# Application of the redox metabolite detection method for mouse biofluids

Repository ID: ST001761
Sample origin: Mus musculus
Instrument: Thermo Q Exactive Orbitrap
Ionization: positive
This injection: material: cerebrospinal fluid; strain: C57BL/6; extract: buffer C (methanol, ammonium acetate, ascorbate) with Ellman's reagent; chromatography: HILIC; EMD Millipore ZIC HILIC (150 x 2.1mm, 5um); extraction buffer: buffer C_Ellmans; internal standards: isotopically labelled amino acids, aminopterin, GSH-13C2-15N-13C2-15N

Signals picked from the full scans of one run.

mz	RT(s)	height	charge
256.109	147	5.2e4	-
143.107	147	3.8e4	-
139.018	147	2.7e4	-
245.953	148	7.9e4	-
181.041	148	4.5e4	-
437.046	148	4.1e4	-
155.118	148	3.2e4	-
242.284	148	3.0e4	-
185.117	148	2.9e4	-
211.070	150	4.3e4	-
125.096	150	3.8e4	-
431.036	151	5.7e4	-
179.026	151	3.9e4	-
239.980	151	3.9e4	-
308.206	151	2.8e4	-
102.055	151	2.7e4	-
138.994	153	1.0e5	-
142.078	153	8.2e4	-
116.062	153	5.3e4	-
236.083	153	5.2e4	-
228.096	153	4.7e4	-
141.070	153	4.7e4	-
133.086	153	4.1e4	-
291.252	153	3.8e4	-
439.381	153	2.9e4	-
186.185	153	2.6e4	-
188.129	153	2.5e4	-
240.062	155	8.6e4	-
295.237	155	7.6e4	-
153.028	155	6.8e4	-
117.070	155	4.4e4	-
132.102	155	4.3e4	-
90.091	155	4.3e4	-
219.095	155	4.1e4	-
183.149	155	3.7e4	-
225.068	155	3.1e4	-
115.123	155	2.9e4	-
212.149	156	1.0e5	-
177.112	156	6.1e4	-
242.062	156	5.1e4	-
252.078	156	3.9e4	-
443.932	156	3.8e4	-
221.099	156	3.8e4	-
463.146	156	3.4e4	-
222.109	156	3.1e4	-
329.159	156	2.5e4	-
233.174	158	4.7e4	-
810.944	158	3.9e4	-
258.070	158	2.4e4	-
673.929	159	7.2e4	-
139.086	159	4.5e4	-
270.315	159	3.6e4	-
220.182	159	2.6e4	-
227.175	161	6.5e4	-
155.154	161	5.5e4	-
149.071	161	3.7e4	-
293.222	161	3.6e4	-
354.123	161	3.2e4	-
384.253	161	2.8e4	-
230.175	161	2.7e4	-
658.508	161	2.7e4	-
198.052	162	6.0e4	-
875.786	162	4.0e4	-
306.300	162	3.5e4	-
254.115	164	7.0e4	-
164.067	164	3.6e4	-
228.159	164	2.6e4	-
138.091	165	4.2e4	-
172.097	165	3.8e4	-
159.157	165	3.4e4	-
496.420	165	3.3e4	-
143.154	165	2.6e4	-
309.217	167	6.0e4	-
270.956	167	4.2e4	-
768.704	167	4.0e4	-
444.404	167	3.8e4	-
515.934	167	3.7e4	-
190.050	167	3.6e4	-
154.086	167	3.5e4	-
766.689	167	3.4e4	-
366.075	167	3.1e4	-
880.824	167	3.0e4	-
133.076	167	2.8e4	-
140.034	167	2.7e4	-
256.073	168	1.0e5	-
238.063	168	5.4e4	-
530.905	168	5.1e4	-
838.781	168	4.2e4	-
308.952	168	4.1e4	-
344.996	168	3.9e4	-
482.272	168	3.5e4	-
173.153	168	3.4e4	-
139.018	168	2.9e4	-
333.299	168	2.9e4	-
797.739	168	2.7e4	-
782.720	168	2.7e4	-
752.513	168	2.7e4	-
616.476	168	2.6e4	-
124.039	168	2.5e4	-
116.016	170	6.4e4	-
